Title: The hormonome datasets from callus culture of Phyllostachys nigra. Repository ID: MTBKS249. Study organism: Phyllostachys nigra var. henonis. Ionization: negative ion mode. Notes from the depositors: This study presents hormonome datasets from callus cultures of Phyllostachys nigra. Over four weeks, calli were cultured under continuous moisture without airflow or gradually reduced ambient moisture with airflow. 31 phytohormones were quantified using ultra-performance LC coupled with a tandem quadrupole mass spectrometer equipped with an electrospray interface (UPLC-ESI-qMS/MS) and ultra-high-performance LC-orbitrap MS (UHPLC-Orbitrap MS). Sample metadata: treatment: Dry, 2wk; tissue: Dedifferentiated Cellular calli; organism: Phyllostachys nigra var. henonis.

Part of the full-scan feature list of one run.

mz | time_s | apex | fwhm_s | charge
214.153 | 971 | 1.7e3 | 7 | -
214.150 | 975 | 1.1e3 | 5 | -
209.155 | 978 | 1.5e3 | 7 | -
214.036 | 978 | 1.0e3 | 8 | -
214.003 | 979 | 1.7e3 | 7 | -
214.036 | 982 | 9.4e2 | 3 | -
214.063 | 983 | 1.9e3 | 3 | -
214.072 | 984 | 1.1e3 | 10 | -
214.003 | 986 | 1.7e3 | 8 | -
214.145 | 987 | 8.5e4 | 8 | -
214.080 | 991 | 1.4e3 | 5 | -
209.155 | 992 | 1.8e3 | 8 | -
209.021 | 992 | 1.1e3 | 3 | -
214.072 | 993 | 1.4e3 | 12 | -
208.985 | 996 | 1.7e3 | 8 | -
209.021 | 996 | 1.2e3 | 2 | -
209.057 | 999 | 2.2e3 | 6 | -
209.014 | 999 | 1.1e3 | 5 | -
214.153 | 999 | 3.0e3 | 10 | -
214.081 | 999 | 1.2e3 | 4 | -
214.063 | 1000 | 1.5e3 | 12 | -
209.021 | 1001 | 8.2e2 | 3 | -
214.003 | 1001 | 2.0e3 | 11 | -
209.046 | 1002 | 6.1e3 | 149 | -
208.940 | 1005 | 2.7e3 | 25 | -
214.072 | 1006 | 1.3e3 | 3 | -
214.081 | 1007 | 1.1e3 | 3 | -
208.985 | 1008 | 9.1e2 | 3 | -
209.155 | 1009 | 1.8e3 | 16 | -
209.102 | 1009 | 1.3e3 | 5 | -
208.985 | 1011 | 1.4e3 | 2 | -
214.003 | 1012 | 1.9e3 | 12 | -
208.985 | 1015 | 1.2e3 | 3 | -
213.952 | 1015 | 9.7e2 | 3 | -
214.063 | 1015 | 1.4e3 | 5 | -
209.014 | 1017 | 1.3e3 | 5 | -
214.072 | 1017 | 1.0e3 | 11 | -
208.985 | 1018 | 1.5e3 | 2 | -
209.101 | 1019 | 1.3e3 | 8 | -
331.213 | 1021 | 6.3e4 | 21 | -
333.183 | 1022 | 5.3e3 | 4 | -
333.229 | 1022 | 2.3e3 | 5 | -
333.219 | 1023 | 2.4e3 | 8 | -
333.111 | 1023 | 1.8e3 | 2 | -
333.099 | 1023 | 1.3e3 | 3 | -
331.104 | 1024 | 6.2e3 | 29 | -
333.147 | 1025 | 3.1e3 | 11 | -
331.205 | 1025 | 1.4e3 | 2 | -
333.111 | 1026 | 1.6e3 | 3 | -
333.100 | 1026 | 1.4e3 | 3 | -
333.208 | 1029 | 2.8e3 | 8 | -
331.131 | 1029 | 2.4e3 | 6 | -
333.156 | 1030 | 6.5e3 | 40 | -
333.111 | 1032 | 1.9e3 | 3 | -
333.219 | 1033 | 1.8e3 | 8 | -
331.141 | 1033 | 1.1e4 | 57 | -
331.167 | 1033 | 3.6e3 | 18 | -
331.120 | 1034 | 7.9e3 | 22 | -
333.182 | 1034 | 1.9e3 | 3 | -
331.249 | 1036 | 4.8e4 | 6 | -
333.147 | 1036 | 2.5e3 | 10 | -
333.229 | 1040 | 2.9e3 | 22 | -
333.183 | 1040 | 1.4e3 | 3 | -
333.183 | 1043 | 1.5e3 | 3 | -
333.120 | 1043 | 4.8e3 | 56 | -
333.099 | 1044 | 2.5e3 | 2 | -
333.031 | 1047 | 6.8e3 | 6 | -
333.022 | 1047 | 1.3e3 | 3 | -
333.111 | 1048 | 1.5e3 | 3 | -
331.000 | 1049 | 1.3e4 | 89 | -
333.245 | 1050 | 3.0e4 | 9 | -
331.240 | 1050 | 3.9e6 | 9 | -
331.121 | 1056 | 3.7e3 | 6 | -
333.111 | 1057 | 1.6e3 | 3 | -
331.219 | 1061 | 1.4e4 | 6 | -
331.223 | 1061 | 1.1e4 | 5 | -
331.266 | 1061 | 5.5e3 | 3 | -
333.100 | 1061 | 2.6e3 | 9 | -
331.192 | 1062 | 2.5e4 | 9 | -
331.256 | 1062 | 1.0e4 | 7 | -
331.202 | 1062 | 3.4e3 | 3 | -
331.132 | 1068 | 1.7e3 | 3 | -
331.260 | 1070 | 6.6e3 | 6 | -
333.229 | 1071 | 1.4e3 | 3 | -
333.219 | 1072 | 1.5e3 | 2 | -
333.182 | 1072 | 2.9e3 | 15 | -
331.177 | 1073 | 7.6e4 | 18 | -
333.100 | 1074 | 1.3e3 | 2 | -
331.204 | 1076 | 1.7e3 | 6 | -
331.069 | 1077 | 2.5e3 | 4 | -
333.141 | 1078 | 2.8e3 | 2 | -
331.121 | 1078 | 4.4e3 | 26 | -
333.168 | 1080 | 2.4e6 | 8 | -
331.192 | 1082 | 2.4e3 | 10 | -
331.156 | 1082 | 1.4e4 | 11 | -
331.096 | 1082 | 2.6e3 | 7 | -
333.284 | 1083 | 2.9e3 | 5 | -
331.204 | 1087 | 1.9e3 | 3 | -
333.207 | 1089 | 2.0e3 | 3 | -
333.255 | 1091 | 2.4e3 | 5 | -
331.249 | 1091 | 6.9e4 | 7 | -
333.075 | 1093 | 3.2e3 | 9 | -
331.120 | 1093 | 5.6e3 | 20 | -
333.049 | 1095 | 1.2e3 | 5 | -
333.157 | 1095 | 6.0e3 | 23 | -
333.219 | 1096 | 1.5e3 | 2 | -
333.147 | 1098 | 1.9e3 | 3 | -
333.208 | 1098 | 1.7e3 | 3 | -
331.167 | 1099 | 1.7e3 | 2 | -
330.984 | 1101 | 1.6e3 | 6 | -
331.192 | 1103 | 1.8e3 | 11 | -
333.229 | 1105 | 4.1e3 | 16 | -
331.204 | 1105 | 2.8e3 | 10 | -
333.208 | 1106 | 2.1e3 | 2 | -
333.183 | 1106 | 1.7e3 | 13 | -
333.147 | 1107 | 1.5e3 | 2 | -
331.167 | 1107 | 1.6e3 | 9 | -
330.984 | 1108 | 1.7e3 | 3 | -
333.220 | 1109 | 1.9e3 | 4 | -
328.141 | 1113 | 1.6e3 | 4 | -
322.071 | 1113 | 1.9e3 | 5 | -
322.152 | 1115 | 1.0e3 | 3 | -
328.141 | 1118 | 1.8e3 | 5 | -
328.177 | 1120 | 7.9e3 | 12 | -
328.248 | 1125 | 1.8e3 | 3 | -
328.242 | 1127 | 3.1e3 | 2 | -
322.094 | 1129 | 1.4e3 | 2 | -
328.222 | 1130 | 6.3e5 | 15 | -
322.203 | 1141 | 3.5e4 | 7 | -
328.149 | 1142 | 3.0e3 | 13 | -
328.158 | 1143 | 3.3e3 | 9 | -
322.130 | 1144 | 2.0e3 | 7 | -
328.249 | 1144 | 3.7e3 | 10 | -
322.094 | 1146 | 2.1e3 | 15 | -
328.202 | 1155 | 3.1e3 | 12 | -
328.140 | 1158 | 3.6e3 | 11 | -
322.212 | 1159 | 1.3e3 | 2 | -
322.175 | 1160 | 1.5e4 | 21 | -
322.094 | 1163 | 2.8e3 | 3 | -
322.212 | 1164 | 1.5e3 | 6 | -
328.123 | 1167 | 4.2e3 | 5 | -
322.130 | 1170 | 2.3e3 | 15 | -
322.094 | 1170 | 1.4e3 | 2 | -
328.186 | 1171 | 1.3e4 | 8 | -
322.166 | 1171 | 7.4e3 | 11 | -
328.223 | 1173 | 4.6e6 | 8 | -
322.203 | 1175 | 3.8e4 | 11 | -
322.212 | 1177 | 1.5e3 | 6 | -
328.123 | 1179 | 4.6e3 | 8 | -
322.130 | 1179 | 1.8e3 | 11 | -
328.158 | 1180 | 3.0e3 | 3 | -
322.095 | 1182 | 1.0e3 | 2 | -
328.249 | 1185 | 3.1e3 | 9 | -
322.212 | 1185 | 1.2e3 | 3 | -
328.159 | 1197 | 3.5e3 | 8 | -
328.120 | 1197 | 2.2e3 | 3 | -
322.212 | 1197 | 3.3e3 | 9 | -
322.115 | 1197 | 1.8e3 | 3 | -
328.149 | 1200 | 2.6e3 | 16 | -
322.136 | 1202 | 1.9e4 | 10 | -
322.094 | 1204 | 1.8e3 | 2 | -
322.115 | 1205 | 2.0e3 | 4 | -
328.140 | 1207 | 2.9e3 | 21 | -
322.188 | 1214 | 2.4e3 | 7 | -
328.157 | 1216 | 1.7e3 | 7 | -
328.177 | 1218 | 1.9e3 | 10 | -
322.259 | 1219 | 1.9e3 | 4 | -
322.212 | 1221 | 1.2e3 | 4 | -
